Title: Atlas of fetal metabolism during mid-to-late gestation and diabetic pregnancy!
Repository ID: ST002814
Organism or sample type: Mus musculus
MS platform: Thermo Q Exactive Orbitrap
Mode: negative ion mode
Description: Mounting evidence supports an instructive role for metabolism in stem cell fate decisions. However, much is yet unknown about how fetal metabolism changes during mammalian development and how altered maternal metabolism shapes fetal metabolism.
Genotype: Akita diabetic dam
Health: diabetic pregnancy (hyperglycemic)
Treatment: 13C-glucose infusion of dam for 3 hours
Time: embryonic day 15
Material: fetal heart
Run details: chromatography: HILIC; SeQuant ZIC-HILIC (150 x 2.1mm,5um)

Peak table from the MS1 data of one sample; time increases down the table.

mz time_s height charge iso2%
485.1974 714 2.5e4 - -
421.1221 714 2.5e4 - -
244.1658 714 2.4e4 - -
367.1088 714 2.3e4 - -
543.9492 714 2.2e4 - -
232.9238 717 5.4e4 - -
443.1040 717 1.7e4 - -
154.9460 721 7.3e4 - -
213.1850 721 1.2e4 - -
230.0749 721 1.1e4 - -
233.9234 721 1.1e4 - -
223.0870 725 4.4e4 - -
241.0853 725 3.9e4 - -
182.8974 725 3.9e4 - -
118.0495 725 3.4e4 - -
356.1853 725 3.0e4 - -
381.2022 725 2.3e4 - -
267.0359 725 2.2e4 - -
145.0776 725 2.1e4 - -
321.0588 725 2.0e4 - -
476.1438 725 1.9e4 - -
397.0394 725 1.8e4 - -
455.1255 725 1.8e4 - -
343.0340 725 1.4e4 - -
184.8933 725 1.4e4 - -
345.0584 725 1.4e4 - -
196.8937 725 1.3e4 - -
440.1047 725 1.3e4 - -
457.0189 725 1.3e4 - -
118.9028 725 1.2e4 - -
137.0262 725 1.2e4 - -
365.0153 725 1.1e4 - -
366.9826 725 1.0e4 - -
185.0895 728 2.2e5 1 -
313.1850 728 1.9e5 1 -
219.0653 728 1.4e5 - -
285.0375 728 9.5e4 - -
229.0796 728 9.5e4 - -
203.0876 728 9.1e4 1 16
287.0383 728 7.3e4 - -
291.0544 728 7.1e4 - -
251.0618 728 6.1e4 - -
269.0725 728 5.7e4 - -
173.9563 728 5.4e4 - -
351.0088 728 4.6e4 - -
281.0213 728 4.3e4 - -
243.0805 728 3.8e4 - -
334.1410 728 3.7e4 - -
174.9535 728 3.6e4 - -
385.0149 728 3.3e4 - -
347.1603 728 3.2e4 - -
327.0307 728 3.1e4 - -
115.9193 728 3.0e4 - -
433.1435 728 2.9e4 - -
321.0137 728 2.8e4 - -
413.1312 728 2.8e4 - -
309.0522 728 2.7e4 1 -
331.1827 728 2.7e4 - -
453.1242 728 2.1e4 - -
156.0654 728 2.1e4 - -
245.0537 728 1.9e4 - -
281.0302 728 1.9e4 - -
343.0624 728 1.9e4 - -
353.1773 728 1.7e4 - -
307.0280 728 1.7e4 - -
419.1487 728 1.6e4 - -
146.0939 728 1.6e4 - -
427.1268 728 1.6e4 - -
379.0415 728 1.6e4 - -
243.0742 728 1.5e4 - -
374.1336 728 1.5e4 - -
269.0604 728 1.5e4 - -
351.1819 728 1.5e4 - -
305.0362 728 1.4e4 - -
449.1073 728 1.4e4 - -
372.9995 728 1.3e4 - -
289.0580 728 1.2e4 - -
143.0811 728 1.1e4 - -
498.1257 728 1.1e4 - -
252.0809 728 1.0e4 - -
199.0687 728 1.0e4 - -
242.1754 728 9.6e3 - -
188.0917 728 9.4e3 - -
171.1208 728 9.2e3 - -
195.9047 731 1.2e5 1 -
182.9341 731 7.6e4 - -
196.9021 731 3.3e4 - -
357.0260 731 3.3e4 - -
265.0446 731 2.4e4 - -
245.0228 731 2.3e4 - -
303.0122 731 1.9e4 - -
278.9200 731 1.8e4 - -
301.0643 731 1.6e4 - -
386.9853 731 1.5e4 - -
263.0799 731 1.3e4 - -
140.9815 731 1.3e4 - -
393.0028 731 1.1e4 - -
145.1219 731 1.0e4 - -
466.9997 731 9.9e3 - -
337.1852 731 9.7e3 - -
350.8594 731 9.6e3 - -
114.9327 735 4.6e4 - -
192.9104 735 4.3e4 - -
118.9255 735 2.7e4 - -
391.0012 735 2.0e4 - -
290.8931 735 1.6e4 - -
212.0879 735 1.6e4 - -
412.1423 735 1.0e4 - -
519.0956 735 1.0e4 - -
328.0156 735 9.9e3 - -
166.0458 735 9.9e3 - -
272.8827 738 9.7e4 - -
156.9198 738 1.7e4 - -
316.8892 738 1.4e4 - -
260.9096 738 1.1e4 - -
226.1077 738 1.1e4 - -
117.9272 741 1.2e5 - -
182.9801 741 2.4e4 - -
210.0035 741 1.5e4 - -
143.9142 745 2.2e4 - -
160.9683 745 1.8e4 - -
138.9091 745 1.7e4 - -
127.9468 745 9.8e3 - -
123.9450 745 9.4e3 - -
209.0081 748 1.5e5 1 -
112.0026 748 2.4e4 - -
273.8826 748 1.9e4 - -
341.1908 748 1.8e4 - -
183.9876 748 1.6e4 - -
302.0510 751 1.9e5 1 -
342.0433 751 1.8e5 1 -
364.0253 751 6.1e4 - -
159.5262 751 4.8e4 - -
386.0072 751 2.2e4 - -
358.0080 751 2.2e4 - -
440.0199 751 2.0e4 - -
184.9515 751 2.0e4 - -
198.9879 751 1.7e4 - -
240.0506 751 1.7e4 - -
494.1727 751 1.6e4 - -
358.0176 751 1.2e4 - -
216.0502 751 1.2e4 - -
116.9410 751 1.1e4 - -
527.9552 751 9.3e3 - -
131.0812 755 1.7e5 - -
271.0808 755 8.5e4 - -
369.1969 755 6.9e4 - -
315.0443 755 4.2e4 - -
174.1006 755 4.0e4 - -
211.0592 755 3.3e4 - -
336.8975 755 2.7e4 - -
253.0756 755 2.6e4 - -
173.0806 755 2.1e4 - -
516.1545 755 2.0e4 - -
156.0766 755 1.8e4 - -
295.0417 755 1.7e4 - -
251.0935 755 1.5e4 - -
331.0092 755 1.5e4 - -
225.9984 755 1.1e4 - -
235.0780 758 1.1e5 - -
293.0626 758 8.7e4 - -
229.0610 758 8.0e4 - -
182.9907 758 7.8e4 - -
182.9715 758 6.4e4 - -
279.0680 758 6.3e4 - -
301.0499 758 6.3e4 - -
384.1913 758 5.4e4 - -
178.0586 758 5.1e4 - -
295.0328 758 4.8e4 - -
257.0861 758 4.6e4 - -
347.2150 758 4.1e4 - -
213.0833 758 3.7e4 - -
362.1471 758 3.3e4 - -
335.0254 758 3.1e4 - -
391.1789 758 2.2e4 - -
337.0263 758 1.7e4 - -
251.0521 758 1.7e4 - -
400.9962 758 1.3e4 - -
317.0235 758 1.3e4 - -
319.0479 758 1.2e4 - -
309.0275 758 1.2e4 - -
373.0648 758 1.2e4 - -
407.0476 758 1.1e4 - -
184.9882 762 2.6e4 - -
164.9826 762 1.2e4 - -
385.0319 762 9.8e3 - -
341.0421 765 1.2e4 - -
169.0844 765 1.1e4 - -
169.1335 765 1.0e4 - -
74.0233 765 9.3e3 - -
138.9862 768 2.6e4 - -
276.9313 772 5.4e4 - -
199.9527 772 1.2e4 - -
277.9306 772 1.1e4 - -
197.9568 775 2.9e4 - -
260.9287 775 1.9e4 - -
275.9345 775 1.8e4 - -
182.9562 779 6.7e4 - -
220.9353 779 6.1e4 - -
209.1008 779 4.5e4 - -
